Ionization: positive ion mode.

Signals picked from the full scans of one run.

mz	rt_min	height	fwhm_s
184.986	7.94	1.9e4	24
565.364	7.94	1.9e4	3
337.104	7.94	3.4e3	39
140.995	7.95	1.4e4	26
125.084	7.95	1.1e4	22
217.104	7.95	7.4e3	2
471.333	7.95	3.7e3	18
142.988	7.95	6.3e3	25
100.112	7.95	2.6e3	22
826.566	7.95	2.3e3	10
145.954	7.96	4.0e3	24
280.095	7.96	3.7e3	3
384.310	7.96	2.9e3	13
478.326	7.96	2.5e3	14
825.556	7.96	2.5e3	13
428.335	7.96	7.6e3	11
472.362	7.96	7.2e3	12
560.417	7.96	3.3e3	3
236.073	7.97	4.3e3	13
489.361	7.98	7.4e3	84
186.981	7.98	7.2e3	25
604.440	7.98	3.9e3	9
876.563	7.98	3.7e3	2
258.130	7.98	2.5e3	5
538.342	7.99	8.5e3	27
147.932	7.99	3.0e3	16
536.408	7.99	9.5e3	8
558.393	7.99	4.4e3	4
445.336	7.99	3.9e3	79
559.390	7.99	3.0e3	15
280.099	8.01	6.4e3	4
393.209	8.01	4.7e3	1
316.932	8.01	4.1e3	2
132.054	8.01	2.7e3	2
333.279	8.02	1.8e4	2
389.197	8.02	1.6e4	2
377.242	8.02	1.4e4	2
760.863	8.02	9.8e3	8
111.020	8.02	5.5e3	29
733.554	8.02	5.2e3	34
745.596	8.02	2.9e3	45
735.572	8.02	2.8e3	6
564.339	8.02	2.4e3	3
542.357	8.02	1.0e4	4
772.614	8.02	5.1e3	48
383.278	8.02	4.2e3	3
882.498	8.02	3.9e3	4
280.095	8.02	3.7e3	5
894.560	8.02	3.5e3	37
718.575	8.02	3.3e3	18
814.638	8.02	2.5e3	33
562.421	8.03	8.6e3	7
518.355	8.03	2.9e3	3
496.377	8.03	4.8e3	5
422.300	8.04	6.4e3	6
360.323	8.04	2.9e3	6
591.382	8.04	2.8e3	2
825.562	8.04	2.7e3	3
460.270	8.04	2.9e3	13
217.104	8.06	7.1e3	5
190.107	8.06	2.5e3	17
675.542	8.06	4.8e3	10
735.587	8.07	2.6e3	10
229.139	8.07	6.4e3	8
706.589	8.07	3.4e3	38
882.492	8.08	3.4e3	22
763.608	8.08	3.2e3	50
641.135	8.08	2.7e3	2
895.570	8.09	2.6e3	37
498.489	8.09	2.4e3	4
104.107	8.09	9.3e3	6
865.522	8.09	3.3e3	16
586.420	8.10	2.1e4	3
893.558	8.10	7.2e3	37
558.388	8.10	4.6e3	5
584.405	8.10	3.0e3	6
883.500	8.10	2.5e3	41
867.542	8.10	2.1e4	27
852.566	8.10	2.5e3	3
220.023	8.11	4.1e3	14
466.532	8.11	4.0e3	3
540.534	8.12	1.4e4	4
236.070	8.12	4.8e3	3
546.391	8.13	8.3e3	4
588.436	8.13	4.3e3	4
568.373	8.14	3.6e3	4
339.287	8.14	8.8e3	5
415.217	8.14	2.8e3	6
610.419	8.15	6.2e3	3
830.566	8.15	5.1e3	3
341.180	8.15	3.9e3	4
860.617	8.15	2.8e3	4
750.531	8.15	2.6e3	3
553.312	8.15	2.5e3	12
711.404	8.15	2.4e3	2
475.156	8.15	2.4e3	3
597.341	8.15	2.4e3	43
625.391	8.15	1.9e4	11
380.208	8.15	1.8e4	4
794.592	8.15	1.7e4	3
876.566	8.15	1.7e4	3
804.550	8.15	1.6e4	3
265.253	8.15	1.5e4	3
413.266	8.15	1.5e4	15
723.513	8.15	1.4e4	2
724.523	8.15	1.3e4	10
339.183	8.15	1.1e4	4
783.074	8.15	1.1e4	2
808.873	8.15	1.1e4	2
824.552	8.15	1.1e4	18
742.535	8.15	1.0e4	7
740.552	8.15	9.9e3	3
697.524	8.15	8.8e3	8
725.830	8.15	8.5e3	2
792.584	8.15	8.0e3	3
816.584	8.15	7.9e3	3
790.563	8.15	7.3e3	4
437.197	8.15	7.2e3	8
848.541	8.15	6.5e3	4
818.601	8.15	5.9e3	3
793.549	8.15	5.6e3	4
713.444	8.15	4.9e3	11
327.224	8.15	4.3e3	3
749.511	8.15	4.0e3	3
822.532	8.15	3.4e3	12
764.547	8.15	3.1e3	3
729.524	8.15	3.0e3	1
828.538	8.15	2.9e3	3
866.528	8.15	2.9e3	27
667.485	8.15	2.6e3	4
721.475	8.15	2.5e3	3
495.244	8.15	2.5e3	3
874.554	8.15	2.4e3	4
865.520	8.16	3.0e3	5
283.261	8.16	2.5e3	3
463.204	8.16	2.5e3	4
702.545	8.18	4.9e3	23
383.311	8.18	4.0e3	1
415.218	8.18	3.0e3	14
218.151	8.18	3.0e3	13
236.070	8.19	5.0e3	5
236.073	8.20	5.4e3	32
744.594	8.20	4.4e3	3
612.435	8.21	1.5e4	4
365.302	8.21	3.5e3	3
158.154	8.21	3.2e3	101
383.204	8.22	9.0e3	23
229.142	8.22	6.7e3	4
701.558	8.22	4.6e3	10
681.576	8.22	4.5e3	3
351.288	8.22	4.4e3	3
421.234	8.23	3.4e3	29
194.153	8.23	1.5e4	167
354.285	8.23	6.6e3	40
365.199	8.23	3.7e3	2
770.594	8.23	3.2e3	3
473.300	8.24	1.2e4	2
451.316	8.24	6.1e3	3
651.566	8.24	4.8e3	4
744.594	8.24	4.5e3	2
735.571	8.24	2.5e3	26
719.629	8.26	9.4e3	3
744.582	8.28	4.3e3	7
876.563	8.28	2.8e3	3
280.098	8.29	4.0e3	9
512.502	8.29	4.4e3	5
147.930	8.30	3.5e3	26
336.324	8.30	8.0e3	3
560.415	8.30	3.3e3	15
770.588	8.30	2.6e3	3
399.250	8.31	3.0e3	29
568.426	8.31	4.1e3	3
494.566	8.32	8.8e3	4
472.364	8.32	6.6e3	29
516.389	8.32	4.1e3	29
460.270	8.32	2.6e3	24
217.107	8.33	7.9e3	3
384.311	8.33	2.8e3	27
164.120	8.33	2.6e3	3
766.571	8.33	2.6e3	6
752.537	8.34	2.4e3	5
428.335	8.35	8.1e3	26
190.106	8.36	2.7e3	17
568.566	8.36	2.5e3	4
229.142	8.36	7.9e3	6
437.192	8.36	3.2e3	3
744.593	8.37	3.7e3	2
341.304	8.38	6.4e3	3
312.091	8.38	3.5e3	4
610.577	8.38	3.5e3	4
794.599	8.38	2.6e3	20
149.081	8.40	5.1e3	52
148.087	8.40	4.5e3	42
633.153	8.40	3.2e3	3
824.549	8.41	2.4e3	3
541.443	8.41	2.3e3	3
728.571	8.42	3.2e3	15
744.590	8.43	3.1e3	2
299.140	8.43	1.5e4	3
584.261	8.43	5.0e3	3
585.270	8.44	6.0e3	3
607.253	8.44	5.4e3	3
820.606	8.44	4.3e3	3
820.616	8.44	4.4e3	5
776.587	8.46	8.2e3	3
230.141	8.47	3.0e3	29
744.598	8.47	2.7e3	2
737.516	8.48	5.5e3	5
229.142	8.48	8.1e3	3
693.488	8.49	1.0e4	4
567.378	8.49	7.8e3	3
354.286	8.50	5.4e3	13
593.395	8.50	2.6e3	3
209.203	8.51	1.4e4	2
284.296	8.51	1.4e4	2
280.098	8.51	7.1e3	12
393.213	8.51	6.4e3	2
316.932	8.51	4.5e3	2
167.994	8.51	3.9e3	8
132.055	8.51	3.3e3	1
406.264	8.51	6.0e3	40
672.538	8.51	3.1e3	4
515.358	8.51	3.0e3	79
721.646	8.51	2.8e3	4
229.139	8.52	8.6e3	8
247.167	8.52	5.5e3	62
628.514	8.52	4.8e3	4
471.333	8.52	4.5e3	39
218.151	8.52	2.9e3	17
522.597	8.53	1.4e4	4
584.489	8.53	9.2e3	4
427.303	8.53	6.7e3	27
236.070	8.53	4.7e3	9
190.109	8.53	2.7e3	6
473.361	8.53	1.5e4	4
540.461	8.53	9.4e3	4
512.428	8.53	8.2e3	4
271.154	8.54	3.4e3	2
709.509	8.54	6.2e3	12
359.241	8.54	6.1e3	139
686.443	8.54	2.4e3	6
229.142	8.55	8.3e3	2
685.436	8.56	6.6e3	13
147.931	8.56	3.4e3	15
261.130	8.57	8.6e3	72
229.139	8.58	8.7e3	19
516.383	8.58	3.5e3	4
560.411	8.58	2.7e3	16
357.137	8.58	7.2e3	82
693.498	8.58	3.0e3	4
663.453	8.59	1.2e4	12
230.141	8.59	3.1e3	4
638.605	8.60	3.2e3	5
149.023	8.60	1.5e4	4
429.240	8.60	1.0e4	3
121.028	8.60	4.2e3	4
167.032	8.60	3.8e3	4
436.342	8.61	2.5e3	4
217.104	8.62	9.7e3	29
280.095	8.63	3.5e3	10
354.280	8.65	4.5e3	3
401.339	8.66	5.6e3	3
234.040	8.66	2.0e4	144
425.215	8.66	7.8e3	66
781.551	8.66	3.7e3	8
236.073	8.67	4.5e3	11
459.302	8.67	1.3e4	3
481.282	8.67	5.8e3	3
403.240	8.67	5.3e3	3
347.175	8.67	2.6e3	3
504.359	8.68	6.6e3	4
248.055	8.68	4.1e3	149
270.275	8.68	3.0e3	2
220.023	8.69	5.9e3	48
147.933	8.69	3.3e3	2
354.284	8.69	4.4e3	23
235.043	8.69	2.8e3	115
832.584	8.70	2.7e3	3
164.115	8.74	2.6e3	4
321.314	8.76	1.1e4	3
136.021	8.77	4.4e3	169
218.148	8.78	2.4e3	2
550.628	8.79	8.4e3	4
230.141	8.83	2.9e3	13
312.325	8.84	1.7e4	4
419.315	8.87	6.0e3	7
441.297	8.88	1.4e4	7
229.142	8.88	7.5e3	2
190.107	8.89	3.1e3	36
229.142	8.95	7.9e3	2
520.509	8.95	3.5e3	8
560.497	8.96	2.4e3	7
226.157	8.97	2.7e3	12
270.275	8.97	2.4e3	4
209.203	9.00	1.5e4	2
332.334	9.00	1.0e4	2
280.098	9.00	7.6e3	6
167.993	9.00	4.2e3	1
382.316	9.00	3.2e3	2
166.106	9.01	7.6e3	54
229.142	9.02	9.0e3	2
149.081	9.02	5.0e3	122
218.151	9.02	2.3e3	38
139.097	9.02	2.6e3	134
229.139	9.03	8.3e3	8
147.931	9.04	5.7e3	23
230.141	9.05	2.7e3	12
455.313	9.07	5.5e3	8
354.282	9.07	2.7e3	24
433.330	9.07	2.8e3	7
226.157	9.08	2.4e3	9
149.931	9.08	6.2e3	50
472.364	9.09	2.4e3	24
147.930	9.11	5.7e3	28
236.073	9.14	3.8e3	31
229.142	9.15	8.0e3	9
354.288	9.16	2.7e3	4
270.279	9.20	4.5e3	11
190.107	9.21	3.1e3	20
230.141	9.29	2.5e3	5
230.138	9.39	2.3e3	5
230.141	9.39	2.4e3	2
229.139	9.43	8.3e3	11
429.372	9.47	3.5e3	3
209.203	9.50	1.6e4	1
141.001	9.50	6.8e3	2
310.312	9.50	6.5e3	2
167.995	9.50	5.3e3	3
316.931	9.50	4.7e3	2
382.313	9.50	2.9e3	2
783.565	9.51	4.4e3	9
230.141	9.51	2.6e3	11
787.602	9.51	2.3e3	24
229.142	9.52	9.0e3	7
190.110	9.52	2.8e3	3
247.167	9.52	2.7e3	11
354.282	9.52	2.3e3	18
229.139	9.54	8.2e3	11
220.026	9.59	5.0e3	7
190.105	9.60	2.9e3	8
243.941	9.62	2.4e3	63
230.138	9.64	2.4e3	3
783.572	9.67	3.8e3	7
236.073	9.68	4.2e3	15
218.151	9.69	2.4e3	11
783.563	9.70	3.7e3	4
429.374	9.76	3.4e3	3
220.023	9.79	5.2e3	3
230.144	9.81	2.5e3	3
229.142	9.82	8.8e3	8
229.139	9.85	8.3e3	4
664.462	9.86	2.9e3	42
230.141	9.87	2.9e3	6
416.365	9.90	8.3e3	5
220.026	9.91	5.1e3	2
190.107	9.92	2.8e3	14
236.073	9.93	4.9e3	13
245.099	9.96	3.2e3	99
312.326	10.00	7.8e3	3
280.098	10.00	7.5e3	1
393.215	10.00	6.4e3	3
167.993	10.00	6.0e3	2
346.257	10.00	4.4e3	2
316.930	10.00	4.1e3	2
625.392	10.01	4.4e3	52
783.570	10.01	4.1e3	35
338.341	10.01	3.1e3	23
190.111	10.01	2.7e3	3
229.142	10.02	1.1e4	6
218.151	10.02	2.6e3	24
235.043	10.03	2.6e3	30
664.463	10.04	3.1e3	18
301.076	10.04	2.6e3	25
230.141	10.05	2.9e3	5
220.023	10.06	5.5e3	18
229.142	10.11	9.9e3	4
236.073	10.13	5.0e3	21
218.151	10.16	2.5e3	5
518.492	10.17	4.4e3	4
558.484	10.18	7.2e3	4
245.099	10.19	3.1e3	26
472.363	10.19	2.9e3	22
229.139	10.20	1.0e4	5
190.106	10.21	3.2e3	6
230.141	10.22	2.9e3	4
229.142	10.22	9.3e3	3
445.365	10.23	3.8e3	4
220.026	10.23	4.9e3	4
230.141	10.39	2.4e3	6
236.073	10.41	5.2e3	3
229.142	10.44	8.6e3	3
230.144	10.45	2.6e3	3
164.120	10.47	3.0e3	2
220.023	10.47	5.1e3	15
147.932	10.48	2.7e3	52
123.091	10.50	1.4e4	139
137.107	10.50	4.6e3	136
164.117	10.50	4.4e3	13
216.918	10.50	1.9e4	2
338.346	10.50	1.1e4	1
